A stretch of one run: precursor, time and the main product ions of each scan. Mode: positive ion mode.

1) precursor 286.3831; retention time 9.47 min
strong (>30%): 284.293 230.864 220.930 110.856 271.907 181.190 177.165 141.022 223.100 243.134 269.318

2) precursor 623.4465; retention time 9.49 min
strong (>30%): 545.253 605.276 546.254 606.278
medium (5-30%): 573.248 459.216 476.221 487.214 585.411 504.252 478.231 620.484 547.255 574.243 564.280 513.229 518.270 435.260

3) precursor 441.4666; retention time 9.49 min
strong (>30%): 222.118 344.134 275.145 369.240 376.131 309.248 438.296 388.761 408.354 401.285 182.188 344.267 376.185 385.222 404.316 433.332 374.146 395.257

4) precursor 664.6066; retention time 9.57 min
strong (>30%): 661.472 661.955 662.456 579.440 662.574 294.243 662.968 336.160 362.924 415.255 551.435 663.054 662.843 220.930 183.193 265.226 356.239 308.259

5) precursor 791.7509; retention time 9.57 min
strong (>30%): 789.504 788.543 461.397 592.814 788.497 788.323 320.860 466.572 789.443 148.076 120.987 606.349 351.258 522.319 236.145 587.985 777.603 180.086

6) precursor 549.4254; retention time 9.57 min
strong (>30%): 521.289 520.245 461.236 461.250 447.216 476.258 523.293 235.128 448.251 461.793 536.995 298.357 201.961 228.046 223.175 434.227 243.016 247.206

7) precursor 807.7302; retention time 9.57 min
strong (>30%): 805.550 805.509 679.392 497.305
medium (5-30%): 341.280 287.172 313.278 551.283 298.679 126.975 229.189 611.366 196.990 197.977 226.953 461.416 626.484 793.242

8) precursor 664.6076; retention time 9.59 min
strong (>30%): 662.955 226.952 662.470 158.964 661.359 252.869 661.478 362.937 586.972 646.532 374.246 466.353 456.853 650.814 583.102 578.475 411.312 562.493

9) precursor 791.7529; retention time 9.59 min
strong (>30%): 789.525 229.152 226.954 789.588 466.530 422.336 787.602 155.109 789.652 483.392 737.927 201.046 289.226 661.451 788.592 476.345 486.411 566.885

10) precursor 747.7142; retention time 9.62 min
strong (>30%): 709.381 711.384 710.374
medium (5-30%): 664.945 714.490 173.076 563.508 702.336 158.963 524.822 679.471 745.581 156.074 494.594 613.342 165.087 224.878 420.273

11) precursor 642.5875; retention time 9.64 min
strong (>30%): 640.281 639.276 640.945 639.950 639.401 640.441
medium (5-30%): 640.896 156.035 625.935 640.771 625.517 624.420 631.432 135.094 380.182 627.433 578.250 608.506

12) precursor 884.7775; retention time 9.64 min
strong (>30%): 669.409 695.425 670.426 881.607 566.892 480.544 186.132 520.274 831.581 843.588 150.139 46.919 416.253 795.529 147.109 533.274 466.533 202.065

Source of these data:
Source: Cyanobacteria
Mass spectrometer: maXis
Preparation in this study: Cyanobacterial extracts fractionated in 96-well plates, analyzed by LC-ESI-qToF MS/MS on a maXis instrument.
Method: LC-ESI-qToF MS/MS, maXis
Dataset: Cyanobacteria
Repository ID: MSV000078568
